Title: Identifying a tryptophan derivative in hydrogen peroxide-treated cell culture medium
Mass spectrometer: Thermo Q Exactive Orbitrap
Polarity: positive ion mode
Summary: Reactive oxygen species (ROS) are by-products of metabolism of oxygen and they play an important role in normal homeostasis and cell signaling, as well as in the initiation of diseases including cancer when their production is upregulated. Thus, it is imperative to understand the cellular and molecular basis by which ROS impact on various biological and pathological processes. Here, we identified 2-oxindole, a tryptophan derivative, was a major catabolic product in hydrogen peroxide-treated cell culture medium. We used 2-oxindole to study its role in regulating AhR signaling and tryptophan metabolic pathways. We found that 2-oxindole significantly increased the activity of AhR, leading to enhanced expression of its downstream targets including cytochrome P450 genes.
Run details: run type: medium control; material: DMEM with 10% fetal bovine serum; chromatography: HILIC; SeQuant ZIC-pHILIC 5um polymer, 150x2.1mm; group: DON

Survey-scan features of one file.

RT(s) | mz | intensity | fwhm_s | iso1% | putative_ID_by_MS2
205 | 184.0600 | 6.5e5 | 10 | - |
207 | 212.0946 | 9.8e6 | 13 | - |
208 | 104.0709 | 6.3e5 | 12 | - |
211 | 192.1592 | 4.6e6 | 21 | 6 |
213 | 212.0946 | 8.4e6 | 13 | - |
213 | 238.1640 | 6.4e5 | 19 | - |
214 | 195.1709 | 3.4e6 | 12 | 7 |
214 | 173.0739 | 7.3e5 | 9 | - |
215 | 117.1023 | 2.2e6 | 15 | 4 |
215 | 217.1040 | 2.1e6 | 20 | 8 |
217 | 195.1220 | 3.4e8 | 22 | 9 |
217 | 212.1485 | 5.8e7 | 20 | 8 |
217 | 133.0857 | 7.0e6 | 24 | 4 |
217 | 177.1118 | 5.2e6 | 24 | 6 |
217 | 174.1122 | 2.2e6 | 26 | 9 |
217 | 258.1479 | 2.2e6 | 16 | 16 |
219 | 142.0861 | 5.6e5 | 19 | 7 |
221 | 143.1176 | 3.4e6 | 14 | 5 |
221 | 165.0478 | 7.3e5 | 12 | 7 |
222 | 114.0915 | 3.2e6 | 14 | 5 |
222 | 195.1728 | 2.1e6 | 7 | - |
223 | 236.0909 | 5.5e5 | 50 | - |
224 | 145.0969 | 3.2e6 | 17 | 5 | C6H13N2O2+
224 | 267.1442 | 8.1e5 | 27 | - |
227 | 162.0580 | 8.4e5 | 44 | 5 |
228 | 160.0754 | 3.9e6 | 14 | 8 |
228 | 252.1433 | 8.8e5 | 30 | 11 |
230 | 181.0256 | 5.0e6 | 12 | 3 | C5H10O5P+
230 | 198.0519 | 2.9e6 | 13 | 4 | C5H13NO5P+
230 | 235.1169 | 1.7e6 | 30 | 9 | C10H19O6+
230 | 222.0519 | 7.8e5 | 10 | 6 |
232 | 195.0743 | 5.6e5 | 13 | - |
235 | 138.0660 | 5.6e5 | 15 | - |
239 | 151.1297 | 8.9e5 | 7 | 7 |
240 | 89.0602 | 5.5e6 | 29 | - |
241 | 130.0862 | 4.1e6 | 30 | 4 |
241 | 107.0706 | 5.5e5 | 27 | - |
243 | 151.0961 | 7.6e7 | 26 | - |
243 | 168.1226 | 3.6e7 | 25 | - |
243 | 100.0760 | 2.6e6 | 18 | 4 |
247 | 152.0994 | 5.3e6 | 25 | 10 |
247 | 169.1260 | 2.4e6 | 24 | - |
247 | 173.0781 | 1.0e6 | 21 | 5 |
248 | 151.1300 | 8.5e5 | 8 | - |
249 | 151.0328 | 6.3e5 | 12 | 8 |
252 | 151.0625 | 7.0e5 | 10 | 7 |
253 | 86.0606 | 6.7e5 | 21 | - |
261 | 144.9819 | 1.0e7 | 21 | 3 |
261 | 233.9141 | 1.4e6 | 15 | 4 |
261 | 181.1079 | 1.0e6 | 25 | 6 |
261 | 296.0427 | 9.8e5 | 24 | 9 |
261 | 221.0161 | 6.7e5 | 22 | 6 |
262 | 298.0958 | 1.2e6 | 30 | - |
265 | 131.0813 | 1.3e7 | 18 | 5 |
265 | 88.0762 | 3.9e6 | 18 | 3 |
268 | 159.1124 | 2.0e6 | 22 | 5 |
269 | 89.0714 | 5.4e6 | 18 | 3 |
269 | 174.0545 | 3.7e6 | 40 | - |
270 | 146.0597 | 2.0e6 | 17 | 7 |
271 | 123.0310 | 1.9e6 | 5 | - |
273 | 79.0217 | 1.6e7 | 19 | 2 |
274 | 123.0797 | 2.7e6 | 8 | 7 |
278 | 123.0551 | 2.5e8 | 18 | 7 |
278 | 124.0524 | 1.8e6 | 18 | 6 |
278 | 191.0907 | 6.3e5 | 26 | 9 |
279 | 119.0606 | 6.3e5 | 16 | 8 |
281 | 123.0797 | 3.2e6 | 10 | 7 |
285 | 167.0923 | 4.6e7 | 21 | 7 |
285 | 97.0400 | 4.7e6 | 13 | 3 |
287 | 123.0800 | 1.4e6 | 8 | - |
289 | 195.1223 | 4.3e6 | 5 | 5 |
289 | 151.0963 | 2.5e6 | 5 | - |
289 | 168.1227 | 1.0e6 | 5 | - |
289 | 98.0717 | 9.8e5 | 5 | - |
289 | 73.0767 | 9.2e5 | 5 | - |
289 | 239.1482 | 5.5e5 | 5 | - |
292 | 263.0953 | 1.8e6 | 25 | 10 |
293 | 170.1172 | 9.2e5 | 22 | 7 |
293 | 158.1537 | 7.0e5 | 145 | - |
294 | 69.0454 | 8.6e5 | 13 | 2 |
296 | 126.0662 | 3.0e6 | 20 | 4 |
297 | 148.0424 | 9.0e5 | 23 | - |
302 | 148.0965 | 2.2e6 | 21 | 4 |
302 | 130.0862 | 1.9e6 | 20 | 4 |
313 | 202.1796 | 6.4e6 | 36 | 12 |
317 | 106.0866 | 1.2e6 | 19 | 3 |
319 | 134.0810 | 3.5e6 | 19 | 4 | C5H12NO3+
319 | 116.0708 | 7.7e5 | 22 | 3 |
328 | 168.0652 | 1.2e6 | 19 | 5 | C8H10NO3+
328 | 229.1542 | 5.6e5 | 35 | 9 |
334 | 209.1016 | 5.6e5 | 34 | 5 |
346 | 282.1902 | 7.2e5 | 23 | 10 |
354 | 269.1005 | 4.4e6 | 21 | 8 |
355 | 268.1031 | 3.4e7 | 22 | 11 | C10H14N5O4+
363 | 134.0268 | 2.2e7 | 27 | 4 | Thiazolidine-4-carboxylic acid, C4H7NO2S [M+H]+
363 | 138.0338 | 8.8e6 | 27 | 1 |
363 | 88.0220 | 5.1e6 | 27 | 3 |
363 | 91.0258 | 2.1e6 | 27 | - |
367 | 220.1173 | 2.5e7 | 31 | 9 |
367 | 305.1235 | 2.4e7 | 32 | 14 |
367 | 132.0655 | 2.2e6 | 28 | 3 |
367 | 92.0374 | 5.7e5 | 329 | - |
374 | 154.0607 | 3.7e7 | 24 | 7 |
374 | 150.1122 | 7.0e6 | 11 | 5 |
374 | 242.0992 | 3.6e6 | 28 | 7 |
375 | 136.0615 | 4.8e6 | 18 | 3 |
379 | 171.1488 | 2.6e6 | 29 | 6 |
379 | 328.1381 | 1.5e6 | 28 | 14 |
379 | 237.0863 | 1.0e6 | 21 | 10 |
387 | 182.1020 | 6.0e5 | 24 | - |
393 | 114.0664 | 2.6e6 | 17 | 3 |
396 | 185.1103 | 8.2e5 | 21 | - |
401 | 166.0477 | 1.1e6 | 11 | 11 |
403 | 120.1049 | 9.7e5 | 8 | - |
404 | 166.1241 | 2.6e6 | 10 | - |
405 | 149.0231 | 2.8e6 | 27 | 7 |
405 | 171.1124 | 1.2e6 | 241 | - | C8H15N2O2+
405 | 148.0390 | 6.5e5 | 19 | - |
407 | 294.1537 | 4.8e6 | 28 | 11 |
407 | 166.0464 | 2.7e6 | 7 | 10 |
407 | 120.0566 | 1.2e6 | 15 | 6 |
407 | 316.1357 | 1.2e6 | 27 | - |
407 | 120.1042 | 1.1e6 | 10 | - |
407 | 176.0700 | 8.6e5 | 6 | - |
407 | 176.1545 | 8.5e5 | 16 | - |
408 | 331.1277 | 1.9e6 | 19 | 16 |
408 | 131.0490 | 1.1e6 | 19 | 8 |
408 | 165.9690 | 8.6e5 | 10 | 10 |
408 | 301.1708 | 6.4e5 | 27 | - |
410 | 166.0858 | 2.6e8 | 19 | 10 |
410 | 120.0808 | 1.0e8 | 19 | 9 |
410 | 176.1130 | 9.2e7 | 19 | 0 |
410 | 129.1045 | 2.7e7 | 19 | - |
410 | 103.0545 | 8.8e6 | 19 | 6 |
410 | 175.1098 | 6.6e6 | 17 | - |
410 | 118.0653 | 2.6e6 | 17 | 6 |
410 | 128.1013 | 1.4e6 | 17 | - |
410 | 149.0594 | 1.1e6 | 17 | 9 |
410 | 107.0494 | 1.1e6 | 16 | - |
410 | 207.1121 | 8.6e5 | 14 | 14 |
410 | 341.1549 | 5.5e5 | 19 | - |
411 | 111.0813 | 1.7e6 | 19 | - |
411 | 167.0835 | 8.9e5 | 16 | - |
411 | 144.0806 | 7.4e5 | 19 | 14 |
411 | 188.0313 | 7.0e5 | 28 | - |
412 | 166.1250 | 2.2e6 | 13 | 12 |
412 | 166.2017 | 5.8e5 | 10 | 13 |
415 | 176.1550 | 8.1e5 | 11 | - |
416 | 166.0466 | 2.7e6 | 10 | 5 |
416 | 120.1046 | 1.0e6 | 9 | - |
417 | 166.0504 | 1.6e6 | 15 | 9 |
419 | 83.0609 | 1.1e6 | 53 | - |
419 | 148.0390 | 7.3e5 | 8 | 11 |
423 | 114.0551 | 2.5e6 | 24 | 4 |
423 | 115.0521 | 1.7e6 | 14 | - |
425 | 132.0953 | 1.0e6 | 7 | - |
431 | 177.0875 | 2.2e6 | 25 | - |
432 | 132.1284 | 8.5e5 | 8 | - |
433 | 87.0939 | 1.1e6 | 7 | - |
435 | 139.0977 | 4.6e6 | 16 | 5 | C6H11N4+
435 | 168.0763 | 2.8e6 | 24 | 5 |
435 | 221.0913 | 9.8e5 | 21 | 10 |
436 | 124.0869 | 2.1e6 | 24 | 4 | C6H10N3+
439 | 86.1114 | 7.4e5 | 8 | - |
439 | 139.1483 | 6.4e5 | 11 | - |
440 | 132.0736 | 2.9e6 | 8 | 7 |
440 | 192.0647 | 7.0e5 | 16 | - |
441 | 132.1295 | 2.5e6 | 14 | 8 |
441 | 138.1155 | 1.8e6 | 17 | - |
441 | 87.0939 | 1.8e6 | 15 | - |
441 | 86.0821 | 7.3e5 | 12 | 5 |
441 | 231.0731 | 6.9e5 | 15 | 10 |
441 | 139.0884 | 6.2e5 | 9 | - |
443 | 209.0914 | 6.4e6 | 16 | 8 | Kynurenine, C10H12N2O3 [M+H]+
443 | 132.1290 | 3.0e6 | 10 | - |
444 | 132.1840 | 7.0e5 | 5 | - |
444 | 132.0187 | 6.3e5 | 10 | - |
444 | 86.0827 | 5.4e5 | 9 | - |
445 | 132.0747 | 2.3e6 | 7 | - |
445 | 139.1488 | 6.0e5 | 9 | - |
451 | 204.1224 | 2.1e6 | 17 | - |
454 | 131.0469 | 1.3e7 | 20 | 3 |
454 | 85.0420 | 1.2e6 | 18 | - |
454 | 130.0499 | 1.1e6 | 18 | - |
454 | 237.0860 | 6.4e5 | 19 | 11 |
457 | 137.0455 | 3.9e6 | 17 | - | C5H5N4O+
457 | 269.0870 | 1.4e6 | 18 | 10 |
457 | 291.0688 | 1.2e6 | 20 | - |
457 | 106.0865 | 7.7e5 | 16 | - |
459 | 86.0825 | 9.7e5 | 9 | - |
460 | 83.0609 | 8.6e5 | 8 | - |
462 | 132.0728 | 8.1e5 | 14 | - |
463 | 200.0480 | 7.2e5 | 24 | - |
463 | 139.1488 | 6.9e5 | 13 | - |
464 | 132.1292 | 3.2e6 | 13 | 7 |
464 | 139.1478 | 5.6e5 | 11 | - |
466 | 86.0969 | 8.1e7 | 18 | 0 |
466 | 87.1002 | 5.1e6 | 18 | 2 |
466 | 87.0939 | 4.2e6 | 18 | 5 |
466 | 69.0705 | 1.5e6 | 17 | 5 |
